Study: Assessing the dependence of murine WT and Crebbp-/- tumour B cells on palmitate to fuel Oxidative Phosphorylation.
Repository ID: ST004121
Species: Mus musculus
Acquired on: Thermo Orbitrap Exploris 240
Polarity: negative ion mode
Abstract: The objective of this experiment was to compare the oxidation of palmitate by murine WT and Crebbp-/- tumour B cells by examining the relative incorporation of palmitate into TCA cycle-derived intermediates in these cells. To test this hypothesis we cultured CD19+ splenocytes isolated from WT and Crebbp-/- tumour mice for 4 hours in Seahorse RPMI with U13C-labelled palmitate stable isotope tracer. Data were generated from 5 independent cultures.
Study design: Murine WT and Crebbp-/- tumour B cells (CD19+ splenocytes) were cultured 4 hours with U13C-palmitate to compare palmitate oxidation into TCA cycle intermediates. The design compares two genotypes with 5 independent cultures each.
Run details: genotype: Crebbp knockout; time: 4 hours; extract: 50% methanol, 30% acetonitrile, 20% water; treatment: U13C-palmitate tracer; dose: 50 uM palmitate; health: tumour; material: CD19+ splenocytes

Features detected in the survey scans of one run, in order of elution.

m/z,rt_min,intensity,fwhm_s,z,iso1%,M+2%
74.025,6.13,1.0e5,22,-,-,-
165.019,6.14,3.0e5,92,-,-,-
226.010,6.14,7.7e4,6,-,-,-
264.005,6.14,4.0e4,6,-,-,-
479.127,6.14,3.6e4,4,-,-,-
224.013,6.16,3.3e5,7,-,-,-
435.101,6.16,6.5e4,7,-,-,-
316.880,6.16,3.9e4,6,-,-,-
523.996,6.17,4.4e4,7,-,-,-
168.836,6.19,8.3e4,13,-,-,-
170.833,6.20,1.5e5,12,-,-,-
136.991,6.20,9.6e4,148,-,-,-
172.830,6.20,7.5e4,15,-,-,-
446.019,6.20,4.1e4,14,-,-,-
173.829,6.20,4.0e4,11,-,-,-
167.837,6.22,2.4e5,15,-,-,-
169.834,6.22,2.2e5,15,-,-,-
300.039,6.22,1.6e5,75,-,-,-
310.130,6.22,1.5e5,29,-,-,-
210.983,6.22,1.2e5,16,-,-,-
171.832,6.22,8.7e4,11,-,-,-
228.009,6.22,7.3e4,17,-,-,-
542.007,6.22,6.0e4,7,-,-,-
191.020,6.23,4.9e5,85,1,8,-
208.986,6.23,3.3e5,15,-,-,-
294.993,6.23,1.8e5,11,-,-,-
243.087,6.23,1.1e5,42,-,-,-
270.898,6.23,5.7e4,11,-,-,-
256.059,6.23,5.3e4,16,-,-,-
189.040,6.23,4.6e4,35,-,-,-
203.056,6.23,4.4e4,7,-,-,-
457.145,6.25,5.1e5,18,-,-,-
130.957,6.25,2.0e5,10,-,-,-
226.013,6.25,1.8e5,16,-,-,-
668.233,6.25,1.5e5,16,-,-,-
311.114,6.25,8.4e4,16,-,-,-
133.051,6.25,8.2e4,34,-,-,-
422.159,6.25,6.9e4,12,-,-,-
164.035,6.25,6.7e4,49,-,-,-
216.088,6.25,5.6e4,13,-,-,-
189.077,6.25,5.3e4,13,-,-,-
633.018,6.25,4.6e4,13,-,-,-
273.101,6.27,1.2e5,12,-,-,-
726.192,6.27,8.7e4,13,-,-,-
728.188,6.27,7.0e4,12,-,-,-
329.124,6.27,5.7e4,28,-,-,-
330.166,6.27,3.9e4,11,-,-,-
134.895,6.28,5.4e5,15,-,-,-
287.912,6.28,2.7e5,12,-,-,-
363.971,6.28,2.3e5,15,-,-,-
183.082,6.28,1.8e5,5,-,-,-
136.892,6.28,1.8e5,8,-,-,-
212.928,6.28,1.7e5,13,-,-,-
573.062,6.28,1.4e5,15,-,-,-
575.059,6.28,1.3e5,15,-,-,-
328.169,6.28,1.2e5,10,-,-,-
346.879,6.28,1.0e5,5,-,-,-
132.954,6.28,8.4e4,13,-,-,-
670.229,6.28,7.9e4,15,-,-,-
244.119,6.28,7.6e4,27,-,-,-
234.921,6.28,6.8e4,10,-,-,-
419.933,6.28,6.6e4,14,-,-,-
190.036,6.28,5.8e4,11,-,-,-
310.902,6.28,5.6e4,12,-,-,-
329.153,6.28,5.3e4,16,-,-,-
135.895,6.28,5.3e4,34,-,-,-
275.098,6.28,5.0e4,10,-,-,-
217.108,6.28,4.7e4,20,-,-,-
326.125,6.28,4.7e4,16,-,-,-
293.997,6.28,4.5e4,20,-,-,-
379.945,6.28,4.5e4,12,-,-,-
209.934,6.30,6.4e5,13,1,19,41
515.104,6.30,3.3e5,17,1,16,84
459.142,6.30,2.1e5,19,1,19,-
364.889,6.30,1.6e5,12,1,21,42
289.909,6.30,1.2e5,12,-,-,-
268.901,6.30,1.2e5,11,-,-,-
233.924,6.30,1.0e5,13,-,-,-
290.906,6.30,7.7e4,12,-,-,-
519.097,6.30,5.6e4,15,-,-,-
669.236,6.30,4.7e4,15,-,-,-
321.987,6.30,4.6e4,19,-,-,-
174.955,6.30,3.7e4,8,-,-,-
232.925,6.31,6.7e5,12,-,-,-
304.016,6.31,6.0e5,17,1,9,68
361.974,6.31,1.9e5,16,-,-,-
239.004,6.31,1.7e5,8,-,-,-
188.093,6.31,1.4e5,15,-,-,-
365.968,6.31,9.0e4,12,-,-,-
334.991,6.31,6.4e4,11,-,-,-
152.884,6.31,4.5e4,16,-,-,-
276.932,6.33,5.6e5,25,-,-,-
258.921,6.33,4.1e5,16,-,-,-
366.104,6.33,2.3e5,8,1,15,24
249.058,6.33,2.0e5,26,1,13,-
421.930,6.33,1.0e5,14,-,-,-
458.149,6.33,9.0e4,17,-,-,-
308.010,6.33,8.1e4,17,-,-,-
316.981,6.33,6.2e4,6,-,-,-
319.990,6.33,5.9e4,18,-,-,-
347.138,6.33,5.6e4,14,-,-,-
204.051,6.33,5.2e4,15,-,-,-
260.918,6.33,4.7e4,14,-,-,-
206.031,6.33,4.3e4,24,-,-,-
423.927,6.33,3.9e4,14,-,-,-
435.893,6.33,3.9e4,11,-,-,-
174.077,6.33,3.7e4,46,-,-,-
329.923,6.34,6.0e5,16,-,-,-
311.912,6.34,5.5e5,13,-,-,-
336.898,6.34,3.7e5,13,1,25,17
390.885,6.34,1.6e5,11,1,23,49
275.935,6.34,1.5e5,16,-,-,-
257.925,6.34,1.1e5,17,-,-,-
277.931,6.34,9.9e4,17,-,-,-
335.902,6.34,9.8e4,12,-,-,-
334.913,6.34,9.5e4,12,-,-,-
434.892,6.34,8.2e4,15,-,-,-
178.054,6.34,7.8e4,32,-,-,-
316.902,6.34,7.5e4,13,-,-,-
278.928,6.34,7.0e4,23,-,-,-
402.081,6.34,5.6e4,7,-,-,-
238.007,6.34,4.8e4,7,-,-,-
150.887,6.34,4.3e4,17,-,-,-
205.075,6.36,2.2e5,13,-,-,-
406.902,6.36,1.6e5,13,1,20,-
356.915,6.36,1.0e5,14,1,36,58
259.921,6.36,6.9e4,17,-,-,-
577.056,6.36,5.7e4,13,-,-,-
439.876,6.36,5.1e4,14,-,-,-
414.876,6.36,4.9e4,11,-,-,-
238.025,6.36,4.8e4,6,-,-,-
389.889,6.36,4.8e4,9,-,-,-
436.889,6.36,4.4e4,10,-,-,-
631.021,6.36,4.2e4,11,-,-,-
357.954,6.36,4.0e4,21,-,-,-
449.113,6.37,1.8e5,8,-,-,-
250.050,6.37,1.2e5,26,-,-,-
207.072,6.37,8.5e4,11,-,-,-
174.947,6.37,8.5e4,11,-,-,-
451.110,6.37,6.7e4,8,-,-,-
396.865,6.37,5.4e4,12,-,-,-
233.935,6.37,5.0e4,21,-,-,-
247.040,6.37,4.3e4,12,-,-,-
377.948,6.37,4.2e4,13,-,-,-
179.056,6.37,4.0e4,70,-,-,-
215.033,6.39,4.7e5,12,1,9,36
170.102,6.39,1.4e5,13,-,-,-
440.872,6.39,1.1e5,11,1,33,-
379.909,6.39,6.0e4,11,-,-,-
218.040,6.39,5.0e4,8,-,-,-
314.912,6.39,4.2e4,11,-,-,-
319.007,6.39,3.8e4,6,-,-,-
197.808,6.40,4.2e5,4,-,-,-
156.043,6.40,3.2e5,9,-,-,-
195.811,6.40,3.1e5,4,-,-,-
199.805,6.40,2.1e5,4,-,-,-
216.043,6.40,1.3e5,8,-,-,-
158.040,6.40,1.3e5,9,-,-,-
380.905,6.40,1.1e5,13,-,-,-
132.946,6.40,8.0e4,20,-,-,-
302.018,6.40,7.5e4,8,-,-,-
165.021,6.40,6.1e4,21,-,-,-
246.065,6.40,5.1e4,11,-,-,-
247.057,6.40,4.5e4,27,-,-,-
355.919,6.40,4.3e4,19,-,-,-
110.899,6.40,4.1e4,25,-,-,-
355.957,6.40,3.7e4,13,-,-,-
224.040,6.42,2.0e5,8,1,15,-
74.025,6.42,1.1e5,4,-,-,-
199.954,6.42,6.4e4,22,-,-,-
146.867,6.42,5.5e4,18,-,-,-
302.928,6.42,4.1e4,21,-,-,-
391.026,6.43,1.1e5,7,-,-,-
128.892,6.43,8.6e4,19,-,-,-
236.928,6.43,6.9e4,23,-,-,-
223.044,6.43,5.9e4,7,-,-,-
78.959,6.43,5.9e4,17,-,-,-
108.902,6.43,5.5e4,28,-,-,-
200.951,6.43,4.4e4,19,-,-,-
433.896,6.43,4.2e4,11,-,-,-
111.020,6.45,3.5e5,7,1,12,-
234.931,6.45,1.7e5,23,-,-,-
784.150,6.45,1.5e5,11,1,33,-
290.062,6.45,1.3e5,7,-,-,-
243.062,6.45,9.7e4,6,-,-,-
348.888,6.45,5.2e4,19,-,-,-
352.063,6.45,4.4e4,16,-,-,-
291.066,6.45,4.4e4,5,-,-,-
251.945,6.47,1.0e5,20,-,-,-
216.965,6.47,6.8e4,19,-,-,-
391.571,6.47,4.4e4,6,-,-,-
407.162,6.47,4.0e4,15,-,-,-
100.971,6.47,3.7e4,17,-,-,-
106.041,6.48,2.4e5,4,-,-,-
346.891,6.48,1.1e5,19,-,-,-
83.025,6.48,1.0e5,16,-,-,-
253.942,6.48,7.5e4,19,-,-,-
443.139,6.48,3.8e4,14,-,-,-
198.954,6.50,5.6e5,20,-,-,-
146.082,6.50,1.8e5,12,-,-,-
